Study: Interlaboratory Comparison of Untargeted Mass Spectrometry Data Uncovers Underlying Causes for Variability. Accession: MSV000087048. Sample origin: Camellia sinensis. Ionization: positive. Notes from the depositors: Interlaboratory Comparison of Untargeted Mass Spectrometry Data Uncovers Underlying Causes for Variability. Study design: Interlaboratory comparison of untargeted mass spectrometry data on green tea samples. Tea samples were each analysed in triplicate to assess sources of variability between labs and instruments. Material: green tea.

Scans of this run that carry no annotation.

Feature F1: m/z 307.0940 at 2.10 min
112.075=8;
139.039=100;
140.042=12;
151.041=7;
163.040=12;
166.082=6;
169.048=5;
181.048=11;
289.072=7

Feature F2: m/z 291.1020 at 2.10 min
123.045=42;
139.040=100;
140.043=8;
147.045=16;
150.111=8;
165.055=20;
207.066=15

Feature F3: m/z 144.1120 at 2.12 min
71.049=18;
84.045=19;
84.081=32;
102.014=5;
112.076=100;
113.080=9;
119.049=9

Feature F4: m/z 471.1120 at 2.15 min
139.040=9;
151.039=27;
153.019=49;
154.023=4;
163.039=20;
229.049=6;
231.064=5;
237.023=4;
247.060=5;
257.044=25;
258.048=4;
259.056=5;
275.056=25;
301.071=18;
303.050=100;
304.052=20;
305.059=5;
310.050=28;
311.058=27;
319.082=42;
320.086=8;
432.038=7

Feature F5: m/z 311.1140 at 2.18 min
123.044=5;
139.037=6;
153.022=5;
163.039=5;
193.072=5;
194.081=100;
195.082=25;
214.060=11;
223.067=9;
233.034=6;
249.008=10;
251.021=32;
251.996=10;
265.055=8

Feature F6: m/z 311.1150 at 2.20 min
139.038=6;
150.947=4;
153.018=7;
163.038=24;
179.938=5;
189.051=5;
194.080=100;
195.085=15;
217.043=6;
234.952=6;
248.999=11;
249.029=8;
249.078=6;
251.019=16;
251.997=10;
263.046=7;
265.052=5

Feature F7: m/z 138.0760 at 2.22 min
69.045=23;
83.061=28;
94.030=4;
96.960=4;
97.037=4;
98.961=17;
109.041=13;
110.072=100;
111.055=7;
111.074=9;
122.024=18;
123.043=20

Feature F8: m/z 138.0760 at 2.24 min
69.046=21;
81.045=6;
83.051=4;
83.061=22;
86.005=8;
93.036=5;
96.961=14;
97.969=6;
98.962=43;
98.985=17;
100.957=13;
109.040=10;
110.071=100;
111.043=13;
111.073=8;
121.973=4;
122.023=11;
123.044=23

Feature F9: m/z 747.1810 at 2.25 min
123.045=26;
127.040=30;
139.040=37;
151.040=27;
155.035=16;
179.034=21;
195.089=13;
247.060=22;
263.056=21;
273.075=11;
275.056=42;
277.072=19;
287.056=77;
288.062=17;
289.072=53;
290.076=15;
299.051=15;
301.071=11;
305.065=100;
306.069=17;
317.064=36;
409.093=37;
410.091=12;
425.089=43;
427.104=20;
443.100=50;
444.103=13;
579.113=14

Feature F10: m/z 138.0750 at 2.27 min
65.037=5;
69.045=15;
76.999=5;
83.061=20;
96.962=7;
97.068=5;
97.967=5;
98.962=64;
98.985=35;
100.957=10;
109.041=11;
110.072=100;
111.045=15;
116.971=5;
120.043=5;
121.028=14;
122.037=14;
123.043=16

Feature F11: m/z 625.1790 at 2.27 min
139.040=37;
151.040=17;
153.019=4;
169.050=5;
195.090=5;
289.070=43;
290.073=7;
301.070=20;
307.081=18;
319.082=100;
320.085=20;
439.102=15;
457.114=14;
458.116=5

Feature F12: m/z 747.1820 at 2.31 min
123.044=28;
127.040=35;
139.040=86;
151.040=28;
153.018=71;
163.040=20;
175.106=24;
179.034=41;
263.059=32;
273.077=20;
275.056=29;
285.075=23;
287.043=34;
287.056=100;
299.055=32;
301.069=20;
305.067=82;
306.068=25;
317.066=52;
409.099=35;
423.101=20;
425.089=78;
426.090=56;
443.095=65;
444.096=19;
575.150=35;
578.108=19;
579.113=53

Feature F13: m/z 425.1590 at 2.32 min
139.041=100;
145.013=18;
147.043=43;
151.035=17;
153.016=45;
177.058=17;
181.051=19;
205.048=38;
214.114=22;
245.065=22;
246.996=70;
269.035=29;
272.119=19;
299.041=18;
303.017=23;
307.016=21;
343.000=19;
343.993=32;
344.015=19;
367.093=21;
367.117=38;
378.041=21;
385.024=23;
388.137=46;
393.064=21;
406.150=18;
407.089=27;
407.140=24

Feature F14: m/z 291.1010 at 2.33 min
123.045=47;
124.049=7;
139.040=100;
140.044=10;
147.046=19;
151.039=14;
153.018=5;
163.043=5;
165.055=20;
166.058=5;
207.065=17;
208.960=4;
231.063=17;
247.062=5;
249.073=6;
259.067=5;
277.072=14

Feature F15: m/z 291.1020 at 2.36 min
123.045=44;
139.040=100;
140.043=9;
147.045=17;
165.055=21;
207.066=15

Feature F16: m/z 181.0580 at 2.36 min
95.973=5;
97.970=100;
98.962=18;
100.935=9;
113.965=11;
139.040=14;
141.960=37;
151.040=5;
153.053=5;
163.034=5;
163.047=4;
165.019=9

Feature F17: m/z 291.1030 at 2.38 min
123.045=45;
139.040=100;
139.075=5;
140.043=8;
147.045=16;
165.056=21;
207.066=15

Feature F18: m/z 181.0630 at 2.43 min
95.974=4;
97.969=100;
98.966=14;
100.932=8;
113.963=6;
135.045=6;
139.039=6;
141.958=30;
163.040=11

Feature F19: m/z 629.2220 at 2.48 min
139.039=5;
153.020=52;
158.082=7;
171.027=7;
175.109=100;
176.112=8;
179.072=7;
285.075=5;
297.062=12;
303.087=26;
315.071=21;
319.045=85;
455.098=19;
456.103=7

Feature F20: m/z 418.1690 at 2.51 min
205.050=15;
250.108=100;
251.111=16;
262.107=10;
327.087=5;
400.139=15

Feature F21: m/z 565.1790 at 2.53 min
325.072=11;
337.070=5;
355.081=7;
379.081=24;
380.085=6;
391.082=17;
397.093=6;
409.092=67;
410.095=17;
427.103=100;
428.106=25;
433.094=8;
445.109=14;
457.112=13;
463.103=6;
469.113=8;
475.115=14;
481.113=31;
482.117=10;
493.113=15;
499.124=32;
500.127=9;
511.124=68;
512.127=19;
529.134=51;
530.138=15;
547.145=34;
548.147=10

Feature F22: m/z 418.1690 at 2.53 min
139.039=5;
205.051=19;
250.108=100;
251.111=13;
262.108=14;
274.109=4;
327.085=6;
355.080=5;
400.140=14;
401.141=6

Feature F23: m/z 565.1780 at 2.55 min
325.071=11;
337.069=8;
379.082=30;
380.087=8;
391.082=18;
397.094=13;
409.093=71;
410.094=20;
427.103=100;
428.106=27;
433.094=11;
439.101=7;
445.112=15;
451.102=8;
457.114=16;
469.114=13;
475.115=15;
481.112=36;
482.117=7;
493.113=15;
499.124=35;
500.126=8;
511.124=70;
512.127=23;
529.134=50;
530.138=15;
547.144=36;
548.151=10

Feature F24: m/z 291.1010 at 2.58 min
123.044=25;
127.034=4;
139.040=100;
140.042=9;
147.048=12;
158.996=4;
165.055=27;
166.056=5;
207.066=6;
208.973=6

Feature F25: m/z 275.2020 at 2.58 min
72.080=7;
114.103=19;
115.086=7;
128.119=50;
129.102=30;
131.050=54;
132.054=8;
144.085=6;
193.911=5;
193.931=12;
195.937=9;
201.048=7;
201.139=62;
202.124=100;
203.126=18;
219.150=45;
220.157=6;
231.066=5;
244.144=33;
245.149=5;
258.161=46;
259.158=12

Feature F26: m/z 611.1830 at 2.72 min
129.055=4;
139.039=15;
153.021=7;
175.109=33;
287.056=27;
288.063=4;
289.070=4;
301.068=6;
303.050=100;
304.056=15;
317.069=4;
319.042=15;
465.104=7;
481.100=8;
595.145=9

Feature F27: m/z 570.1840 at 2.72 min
205.051=10;
250.107=100;
251.112=14;
262.107=47;
263.111=8;
400.140=19

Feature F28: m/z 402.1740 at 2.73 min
177.055=5;
205.051=19;
250.108=100;
251.111=16;
262.108=17;
274.107=5;
311.093=6;
384.144=20

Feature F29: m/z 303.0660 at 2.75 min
123.042=8;
139.039=55;
147.048=4;
151.039=22;
153.019=5;
163.043=7;
165.056=4;
167.035=100;
168.038=10;
181.052=14;
192.962=6;
193.052=4;
204.957=6;
220.951=8;
221.979=6;
222.971=4;
222.992=13;
229.047=5;
234.966=4;
256.104=5;
257.051=5;
286.119=20

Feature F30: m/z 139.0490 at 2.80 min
56.958=5;
60.985=11;
65.039=11;
68.996=8;
74.095=8;
79.054=4;
80.975=9;
86.003=6;
93.035=23;
95.015=5;
96.962=11;
97.964=5;
98.962=80;
98.986=49;
100.959=31;
102.013=100;
109.033=9;
111.044=43;
115.055=5;
116.971=9;
121.028=35;
123.046=6

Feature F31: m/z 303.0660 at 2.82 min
139.040=13;
151.039=10;
153.019=39;
153.055=6;
177.055=6;
179.034=100;
180.039=10;
203.035=11;
287.055=16

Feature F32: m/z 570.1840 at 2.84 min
139.039=5;
217.049=6;
238.107=17;
250.107=13;
262.108=100;
263.112=16;
327.087=11;
355.081=27;
356.082=4;
400.140=65;
401.143=14

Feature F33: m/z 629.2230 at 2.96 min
139.043=5;
153.019=4;
175.108=100;
176.107=5;
285.077=5;
479.097=42;
480.100=12

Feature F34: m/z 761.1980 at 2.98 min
123.045=35;
139.039=30;
151.039=19;
163.040=11;
273.077=8;
285.076=50;
286.077=8;
289.071=83;
290.077=17;
291.085=13;
301.072=66;
302.076=10;
303.086=47;
304.092=11;
307.082=21;
319.082=100;
320.086=16;
333.064=13;
423.109=30;
439.104=22;
441.115=11;
443.097=9;
455.097=17;
457.114=24;
458.111=8;
471.093=9;
593.129=22;
609.126=9

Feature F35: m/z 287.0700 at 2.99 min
121.028=13;
123.043=11;
139.039=100;
140.044=8;
151.039=11;
153.019=15;
158.081=5;
163.041=15;
179.072=4;
196.134=6;
204.958=4;
205.049=18;
242.139=6;
271.058=10

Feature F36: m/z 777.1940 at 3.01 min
139.040=21;
151.043=8;
153.019=9;
163.041=7;
175.038=4;
289.072=48;
290.075=10;
301.070=83;
302.075=10;
307.081=19;
319.081=100;
320.084=14;
439.102=30;
440.103=10;
457.112=42;
458.117=10;
459.094=12;
471.091=22;
472.096=6;
607.144=8;
609.121=27;
610.124=9

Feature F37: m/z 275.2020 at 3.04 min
99.080=8;
114.104=8;
115.087=10;
121.100=11;
128.120=21;
129.104=35;
131.052=36;
139.040=73;
144.080=11;
149.945=6;
152.902=9;
163.012=8;
175.922=7;
193.928=27;
193.944=6;
195.928=8;
201.048=10;
201.130=14;
201.140=41;
202.123=100;
203.070=11;
203.127=15;
219.149=31;
231.066=17;
244.143=33;
258.163=30;
259.060=10;
259.165=9

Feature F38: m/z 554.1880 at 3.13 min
139.042=10;
153.017=7;
205.055=5;
250.108=100;
251.111=12;
262.107=16;
278.112=7;
384.145=12;
397.179=5

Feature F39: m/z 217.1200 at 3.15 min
83.050=9;
89.060=5;
101.060=9;
111.045=54;
127.076=6;
155.071=100;
156.075=10;
173.082=65;
174.085=7;
199.096=7

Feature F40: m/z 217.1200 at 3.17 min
83.049=9;
89.060=4;
101.060=9;
111.045=52;
127.076=5;
155.071=100;
156.075=10;
173.082=67;
174.085=6;
177.092=12;
199.098=6

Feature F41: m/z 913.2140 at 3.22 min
123.044=27;
139.039=19;
151.040=14;
163.039=18;
273.076=11;
285.076=64;
286.080=13;
289.071=53;
290.074=8;
301.071=100;
302.075=19;
303.084=11;
319.081=11;
423.108=30;
424.111=8;
439.103=43;
440.106=10;
443.097=9;
455.099=30;
456.100=8;
459.093=10;
471.093=42;
472.095=10;
573.137=8;
593.129=20;
594.132=7;
609.125=24;
610.128=8

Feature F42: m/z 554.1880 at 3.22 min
139.039=5;
217.049=6;
250.108=18;
262.108=100;
263.111=15;
339.086=10;
384.145=22;
385.147=4

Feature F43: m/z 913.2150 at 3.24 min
123.044=74;
139.040=31;
151.040=23;
163.040=14;
167.035=11;
273.076=28;
285.076=63;
286.080=10;
289.071=53;
290.073=7;
301.071=100;
302.074=15;
303.084=10;
319.082=10;
423.109=25;
424.112=8;
439.104=40;
440.105=11;
443.096=9;
455.098=31;
456.099=10;
457.113=11;
459.092=10;
471.093=39;
472.093=10;
593.129=22;
594.132=9;
609.125=24

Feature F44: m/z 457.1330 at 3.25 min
123.045=100;
124.048=8;
139.040=69;
140.044=6;
151.040=17;
167.035=47;
168.038=4;
273.077=15

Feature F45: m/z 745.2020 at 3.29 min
123.045=44;
139.040=15;
151.040=15;
163.039=7;
273.075=12;
285.075=65;
286.079=8;
289.071=54;
290.074=9;
291.086=30;
292.090=6;
301.070=38;
302.074=6;
303.086=100;
304.089=17;
423.106=40;
424.111=11;
441.117=28;
442.121=8;
443.097=7;
455.097=13;
456.098=4;
593.126=22;
594.130=7

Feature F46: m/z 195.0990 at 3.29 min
93.070=7;
105.070=5;
107.086=24;
113.964=11;
133.102=31;
135.117=49;
136.120=5;
138.067=23;
151.113=4;
161.097=29;
179.107=100;
180.111=11

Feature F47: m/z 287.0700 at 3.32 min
91.057=5;
139.039=100;
140.046=8;
147.045=7;
151.041=7;
153.020=13;
163.040=40;
164.044=4;
179.036=4;
179.070=6;
203.008=4;
205.049=17;
206.936=4;
208.952=9;
231.067=4;
269.081=8;
271.065=6

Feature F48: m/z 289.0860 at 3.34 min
111.008=5;
123.045=5;
127.039=8;
139.040=100;
140.041=5;
151.038=9;
153.019=8;
163.040=24;
164.043=6;
165.056=5;
179.067=7;
205.049=13;
247.065=6;
249.050=11;
251.051=4;
271.059=4

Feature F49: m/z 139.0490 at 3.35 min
56.964=5;
60.986=5;
69.034=5;
70.013=7;
78.036=4;
80.973=11;
86.004=13;
92.052=9;
96.042=5;
96.957=7;
97.970=14;
98.962=78;
98.983=75;
100.955=25;
102.014=100;
110.072=7;
111.047=19;
112.022=7;
120.023=7;
121.029=26;
122.008=7

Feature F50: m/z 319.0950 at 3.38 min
123.045=11;
147.045=13;
165.055=17;
167.035=100;
168.039=8;
197.043=4

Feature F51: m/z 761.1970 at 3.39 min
139.041=21;
151.041=18;
153.015=8;
163.040=15;
285.074=5;
289.071=60;
290.075=5;
291.086=21;
301.070=100;
302.075=19;
303.087=83;
304.091=12;
319.083=24;
423.103=8;
439.103=37;
440.106=12;
441.117=45;
442.121=10;
455.101=6;
457.110=25;
458.118=8;
459.092=11;
471.089=19;
590.126=8;
591.141=11;
609.102=12;
609.130=32;
610.138=10
